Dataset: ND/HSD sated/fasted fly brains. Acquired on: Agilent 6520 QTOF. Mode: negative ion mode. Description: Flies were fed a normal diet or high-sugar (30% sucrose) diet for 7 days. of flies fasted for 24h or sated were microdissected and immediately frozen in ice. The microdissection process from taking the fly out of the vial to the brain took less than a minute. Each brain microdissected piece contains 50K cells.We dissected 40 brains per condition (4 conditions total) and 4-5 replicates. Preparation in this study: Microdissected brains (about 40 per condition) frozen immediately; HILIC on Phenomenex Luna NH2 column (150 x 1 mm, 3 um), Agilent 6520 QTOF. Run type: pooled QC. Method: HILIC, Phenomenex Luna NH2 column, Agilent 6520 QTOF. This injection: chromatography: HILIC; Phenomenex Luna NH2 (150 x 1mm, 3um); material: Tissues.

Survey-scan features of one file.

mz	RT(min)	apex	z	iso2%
337.232	5.55	1.9e3	-	-
353.216	5.55	1.8e3	-	-
268.237	5.55	1.3e3	-	-
277.367	5.55	9.5e2	-	-
431.136	5.55	8.2e2	-	-
880.505	5.57	1.2e3	-	-
847.549	5.59	1.4e3	1	-
481.318	5.59	9.2e2	-	-
258.241	5.59	7.8e2	-	-
597.349	5.60	9.3e2	-	-
917.486	5.60	7.1e2	1	79
879.499	5.64	2.4e3	-	-
877.487	5.65	8.4e2	-	-
846.530	5.65	7.8e2	-	-
838.550	5.69	1.1e3	-	-
845.528	5.70	1.4e3	-	-
297.156	5.74	9.9e2	-	-
706.999	5.77	7.0e2	-	-
895.474	5.79	1.0e3	-	-
821.517	5.79	8.4e2	-	-
194.934	5.80	9.8e2	-	-
176.981	5.80	8.4e2	-	-
295.222	5.82	9.0e2	-	-
423.106	5.82	7.8e2	-	-
467.145	5.82	7.4e2	-	-
247.044	5.84	2.3e3	-	-
843.502	5.84	8.5e2	-	-
249.033	5.85	1.4e3	-	-
215.040	5.85	1.2e3	-	-
257.237	5.87	1.8e3	-	-
120.038	5.87	1.2e3	-	-
821.527	5.87	7.5e2	1	-
1016.986	5.87	7.0e2	-	-
485.279	5.89	8.6e2	-	-
156.945	5.89	7.2e2	-	-
239.201	5.90	1.9e3	1	-
267.228	5.90	1.3e3	-	-
235.179	5.90	7.6e2	-	-
569.317	5.94	1.9e3	-	-
297.243	5.94	1.5e3	-	-
417.072	5.95	7.5e2	-	-
212.075	5.95	7.2e2	-	-
285.265	5.95	7.0e2	-	-
261.057	5.97	1.1e3	-	-
215.036	5.99	1.3e3	-	-
251.201	5.99	1.1e3	-	-
311.177	6.00	1.3e3	-	-
439.275	6.00	1.0e3	-	-
253.020	6.02	7.2e2	-	-
269.244	6.04	1.1e3	-	-
716.522	6.05	1.2e3	-	-
261.059	6.05	1.1e3	-	-
439.270	6.07	9.4e2	-	-
292.889	6.07	7.9e2	-	-
403.136	6.07	7.3e2	-	-
380.084	6.10	1.6e3	-	-
208.933	6.10	1.4e3	-	-
453.287	6.10	1.3e3	1	-
803.473	6.10	8.2e2	-	-
458.187	6.12	1.2e3	-	-
285.044	6.12	1.2e3	-	-
261.057	6.12	1.0e3	-	-
270.881	6.12	1.0e3	-	-
781.484	6.12	7.1e2	1	-
210.921	6.14	1.3e3	-	-
194.938	6.14	1.3e3	-	-
399.072	6.14	8.7e2	-	-
417.072	6.15	8.4e2	-	-
779.471	6.17	1.5e3	1	-
485.286	6.17	7.0e2	-	-
343.113	6.19	1.5e3	-	-
258.920	6.19	1.3e3	-	-
345.171	6.19	1.2e3	-	-
311.178	6.19	9.9e2	-	-
115.067	6.19	8.1e2	-	-
230.209	6.19	7.1e2	-	-
177.041	6.20	9.9e2	-	-
1034.989	6.20	8.2e2	-	-
421.040	6.22	7.9e2	-	-
121.030	6.22	7.8e2	-	-
215.037	6.24	1.5e3	-	-
448.138	6.24	1.2e3	-	-
156.947	6.24	9.8e2	-	-
509.286	6.24	8.9e2	1	-
226.188	6.25	1.2e3	-	-
381.079	6.25	7.3e2	-	-
789.250	6.30	1.9e3	1	-
621.098	6.30	1.2e3	-	-
242.218	6.32	7.3e2	-	-
285.047	6.34	1.3e3	-	-
741.526	6.35	1.1e3	-	-
423.040	6.35	8.3e2	-	-
235.181	6.35	8.0e2	-	-
261.056	6.37	1.4e3	-	-
249.028	6.37	1.4e3	-	-
790.248	6.37	7.9e2	-	-
605.997	6.37	7.2e2	-	-
968.998	6.37	7.2e2	-	-
233.044	6.39	1.3e3	-	-
161.044	6.39	9.6e2	-	-
239.077	6.42	9.0e2	-	-
457.175	6.42	7.5e2	-	-
176.927	6.44	8.5e2	-	-
132.936	6.44	8.2e2	-	-
263.048	6.44	7.9e2	-	-
192.902	6.44	7.4e2	-	-
717.524	6.44	7.3e2	-	-
744.549	6.45	1.1e3	-	-
214.188	6.45	7.8e2	-	-
154.048	6.49	8.2e2	-	-
340.143	6.50	7.4e2	-	-
225.069	6.52	1.4e3	-	-
210.919	6.52	1.1e3	-	-
417.073	6.52	7.3e2	-	-
173.958	6.54	1.3e3	-	-
326.125	6.54	8.8e2	-	-
706.994	6.54	7.5e2	-	-
712.494	6.54	7.3e2	-	-
241.039	6.55	9.3e2	-	-
958.970	6.55	8.8e2	-	-
715.511	6.55	7.3e2	-	-
545.197	6.57	2.0e3	-	-
249.033	6.57	1.7e3	-	-
233.044	6.57	1.3e3	-	-
196.059	6.57	8.5e2	-	-
339.034	6.57	7.1e2	-	-
249.035	6.59	1.7e3	-	-
138.018	6.59	9.7e2	-	-
271.084	6.59	8.6e2	-	-
270.879	6.59	8.0e2	-	-
143.106	6.60	1.3e3	-	-
114.154	6.60	8.8e2	-	-
326.131	6.60	7.9e2	-	-
423.034	6.62	7.0e2	-	-
435.083	6.64	1.6e3	-	-
507.272	6.64	1.2e3	-	-
546.203	6.64	7.4e2	-	-
417.071	6.65	1.0e3	-	-
506.187	6.67	1.4e3	-	-
194.934	6.70	8.0e2	-	-
215.040	6.70	7.5e2	-	-
147.044	6.72	1.9e3	-	-
256.234	6.72	1.1e3	-	-
1034.984	6.72	7.9e2	-	-
404.104	6.74	1.9e3	-	-
282.082	6.74	1.3e3	-	-
232.027	6.74	1.0e3	-	-
300.263	6.74	8.2e2	-	-
215.037	6.75	1.1e3	-	-
263.054	6.75	7.1e2	-	-
120.038	6.77	7.9e2	-	-
483.267	6.77	7.2e2	-	-
233.040	6.79	7.4e2	-	-
200.173	6.80	2.0e3	-	-
209.067	6.80	7.6e2	-	-
150.042	6.84	1.1e3	-	-
156.947	6.84	1.0e3	-	-
194.938	6.84	1.0e3	-	-
343.259	6.85	1.9e3	-	-
256.236	6.85	1.1e3	-	-
323.191	6.87	1.1e3	-	-
225.073	6.87	9.1e2	-	-
177.041	6.87	9.0e2	-	-
297.243	6.87	9.0e2	-	-
423.103	6.87	7.3e2	-	-
295.227	6.87	7.2e2	-	-
481.259	6.89	9.0e2	-	-
478.153	6.89	8.4e2	-	-
1034.992	6.89	7.7e2	-	-
261.056	6.94	1.3e3	-	-
997.014	6.97	1.4e3	1	-
188.036	6.97	1.2e3	-	-
457.175	6.97	1.1e3	-	-
1031.979	6.99	1.1e3	-	-
421.037	7.00	9.3e2	-	-
297.148	7.02	1.8e3	-	-
194.935	7.04	1.1e3	-	-
481.256	7.04	9.7e2	-	-
249.031	7.05	1.4e3	-	-
210.920	7.05	9.8e2	-	-
399.067	7.09	1.2e3	-	-
639.263	7.10	1.8e3	-	-
478.157	7.12	7.7e2	-	-
266.013	7.14	1.0e3	-	-
512.137	7.14	8.8e2	-	-
186.972	7.14	7.1e2	-	-
233.045	7.15	1.0e3	-	-
241.215	7.15	7.1e2	-	-
176.984	7.17	7.2e2	-	-
292.891	7.17	7.1e2	-	-
177.042	7.19	9.1e2	-	-
683.224	7.20	1.7e3	1	-
261.057	7.20	1.3e3	-	-
1030.013	7.20	1.2e3	-	-
285.043	7.20	1.0e3	-	-
421.034	7.20	8.1e2	-	-
958.966	7.20	7.6e2	-	-
360.115	7.24	1.5e3	-	-
322.008	7.25	1.7e3	-	-
341.272	7.25	9.1e2	-	-
176.980	7.25	7.7e2	-	-
161.044	7.27	7.6e2	-	-
266.014	7.29	8.9e2	-	-
738.507	7.29	7.6e2	1	-
512.142	7.30	1.1e3	-	-
423.037	7.30	8.5e2	-	-
132.937	7.32	7.9e2	-	-
256.235	7.34	8.3e2	-	-
177.038	7.34	7.5e2	-	-
267.156	7.34	7.0e2	-	-
404.109	7.35	1.1e3	-	-
403.133	7.37	1.0e3	-	-
417.069	7.40	8.3e2	-	-
744.551	7.40	7.3e2	-	-
156.946	7.42	8.3e2	-	-
336.895	7.44	1.0e3	-	-
185.154	7.45	1.3e3	-	-
285.044	7.45	1.0e3	-	-
399.064	7.45	1.0e3	-	-
179.056	7.45	7.0e2	-	-
115.069	7.47	1.0e3	-	-
188.034	7.49	9.1e2	-	-
261.059	7.50	1.2e3	-	-
969.000	7.50	1.1e3	-	-
120.039	7.50	8.5e2	-	-
1034.984	7.54	7.7e2	-	-
691.975	7.55	1.9e3	-	-
983.991	7.55	1.4e3	-	-
807.993	7.55	9.6e2	-	-
210.920	7.57	1.0e3	-	-
270.882	7.59	9.0e2	-	-
208.070	7.70	1.6e3	-	-
281.249	7.70	1.1e3	-	-
267.159	7.70	9.7e2	-	-
215.039	7.72	9.0e2	-	-
861.543	7.72	7.4e2	1	-
285.045	7.74	1.0e3	-	-
383.067	7.74	8.5e2	-	-
235.180	7.74	7.2e2	-	-
360.118	7.75	7.4e2	-	-
210.922	7.77	1.2e3	-	-
192.903	7.77	7.3e2	-	-
194.937	7.79	1.4e3	-	-
233.044	7.79	1.2e3	-	-
177.043	7.79	9.7e2	-	-
120.038	7.80	8.4e2	-	-
1042.046	7.82	1.0e3	-	-
794.007	7.82	8.8e2	-	-
430.153	7.82	7.7e2	-	-
969.007	7.82	7.1e2	-	-
340.231	7.85	1.5e3	-	-
174.956	7.85	1.1e3	-	-
402.132	7.92	1.1e3	-	-
177.039	7.97	9.2e2	-	-
430.157	7.97	7.9e2	-	-
378.091	8.00	1.1e3	-	-
417.072	8.02	9.0e2	-	-
206.008	8.04	7.1e2	-	-
249.031	8.05	1.4e3	-	-
285.044	8.05	9.3e2	-	-
192.902	8.05	7.8e2	-	-
743.542	8.07	1.0e3	-	-
156.947	8.07	7.8e2	-	-
176.983	8.09	8.6e2	-	-
256.234	8.09	8.2e2	-	-
281.247	8.10	7.6e2	-	-
138.941	8.10	7.2e2	-	-
261.056	8.12	1.3e3	-	-
286.099	8.12	7.3e2	-	-
253.019	8.12	7.0e2	-	-
716.526	8.14	7.9e2	-	-
286.912	8.15	7.9e2	-	-
552.210	8.17	1.1e3	-	-
461.036	8.20	1.9e3	1	-
435.180	8.20	1.2e3	-	-
228.204	8.20	7.1e2	-	-
256.236	8.23	7.8e2	-	-
270.884	8.23	7.2e2	-	-
185.029	8.25	1.7e3	-	-
417.077	8.25	8.3e2	-	-
281.251	8.27	8.8e2	-	-
729.557	8.28	8.7e2	-	-
315.251	8.30	8.7e2	-	-
270.879	8.32	9.0e2	-	-
180.033	8.33	1.0e3	-	-
176.930	8.33	6.9e2	-	-
261.059	8.35	1.1e3	-	-
206.008	8.35	8.4e2	-	-
258.920	8.37	1.6e3	-	-
124.992	8.37	1.5e3	-	-
239.125	8.38	1.0e3	-	-
271.085	8.38	7.6e2	-	-
176.926	8.38	7.4e2	-	-
88.041	8.40	9.8e2	-	-
342.108	8.42	8.0e2	-	-
206.011	8.43	9.7e2	-	-
1034.989	8.45	7.9e2	-	-
249.031	8.48	1.3e3	-	-
221.081	8.48	1.2e3	-	-
120.038	8.48	9.3e2	-	-
256.237	8.48	7.9e2	-	-
336.898	8.50	1.8e3	-	-
379.081	8.53	1.2e3	-	-
716.521	8.53	1.1e3	1	-
417.073	8.53	9.5e2	-	-
172.015	8.55	7.8e2	-	-
233.043	8.58	1.1e3	-	-
177.041	8.60	1.1e3	-	-
156.950	8.60	7.4e2	-	-
337.213	8.62	1.8e3	-	-
156.947	8.67	9.2e2	-	-
215.042	8.67	7.0e2	-	-
210.920	8.68	1.6e3	-	-
1034.988	8.70	8.4e2	-	-
235.181	8.70	7.9e2	-	-
352.854	8.70	7.8e2	-	-
249.033	8.72	1.4e3	-	-
186.974	8.72	8.4e2	-	-
714.509	8.73	9.1e2	-	-
233.045	8.75	1.5e3	-	-
135.032	8.75	9.7e2	-	-
687.543	8.75	7.4e2	-	-
234.923	8.75	7.1e2	-	-
210.922	8.77	1.7e3	-	-
174.955	8.77	1.5e3	-	-
285.047	8.77	1.3e3	-	-
292.890	8.77	1.1e3	-	-
98.951	8.78	8.0e2	-	-
729.556	8.78	7.9e2	-	-
110.976	8.80	2.1e3	-	-
194.939	8.82	2.0e3	-	-
253.020	8.82	1.0e3	-	-
281.248	8.82	9.3e2	-	-
254.957	8.82	8.0e2	-	-
133.992	8.82	7.7e2	-	-
177.043	8.85	9.8e2	-	-
199.169	8.85	8.6e2	-	-
177.040	8.88	1.1e3	-	-
280.983	8.90	7.5e2	-	-
156.947	8.92	9.8e2	-	-
714.506	8.95	8.9e2	-	-
194.938	8.97	1.7e3	-	-
210.922	8.97	1.5e3	-	-
261.056	8.97	8.6e2	-	-
208.934	8.98	2.2e3	-	-
249.034	8.98	1.4e3	-	-
271.084	8.98	7.6e2	-	-
286.911	9.00	1.1e3	-	-
318.096	9.02	1.1e3	-	-
539.138	9.02	7.0e2	-	-
401.128	9.02	7.0e2	-	-
485.296	9.03	7.9e2	-	-
325.021	9.05	7.7e2	-	-
171.006	9.07	1.4e3	-	-
435.085	9.07	9.3e2	-	-
585.339	9.08	1.3e3	1	-
156.949	9.10	1.1e3	-	-
800.578	9.10	7.3e2	-	-
61.989	9.12	1.0e3	-	-
842.589	9.13	7.2e2	-	-
283.263	9.15	2.3e3	1	-
316.116	9.15	2.0e3	-	-
270.880	9.15	1.1e3	-	-
242.079	9.17	1.2e3	-	-
838.555	9.18	8.0e2	-	-
256.233	9.18	7.3e2	-	-
836.537	9.22	1.0e3	1	-
795.925	9.23	7.0e2	-	-
997.012	9.25	8.9e2	-	-
337.122	9.25	8.1e2	-	-
193.055	9.30	1.5e3	-	-
354.029	9.30	1.1e3	-	-
774.558	9.30	9.6e2	-	-
354.034	9.32	9.5e2	-	-
256.235	9.32	7.9e2	-	-
770.533	9.33	1.9e3	1	-
826.496	9.33	1.5e3	1	33
210.918	9.33	1.1e3	-	-
800.548	9.33	1.1e3	1	-
242.077	9.33	8.2e2	-	-
280.026	9.33	7.5e2	-	-
571.285	9.35	1.8e3	1	-
571.290	9.37	1.6e3	1	-
699.495	9.38	2.2e3	1	-
798.528	9.38	7.8e2	-	-
218.020	9.40	1.1e3	-	-
844.477	9.40	9.2e2	1	96
774.539	9.42	1.3e3	-	-
163.039	9.42	1.2e3	-	-
210.913	9.42	7.3e2	-	-
281.251	9.43	1.0e3	-	-
202.048	9.45	2.1e3	-	-
262.068	9.45	9.0e2	-	-
774.527	9.47	1.6e3	1	-
842.467	9.48	7.8e2	1	-
570.275	9.50	2.2e3	-	-
697.479	9.50	2.0e3	1	-
823.470	9.50	1.4e3	-	-
281.247	9.53	1.1e3	-	-
695.464	9.55	2.0e3	1	-
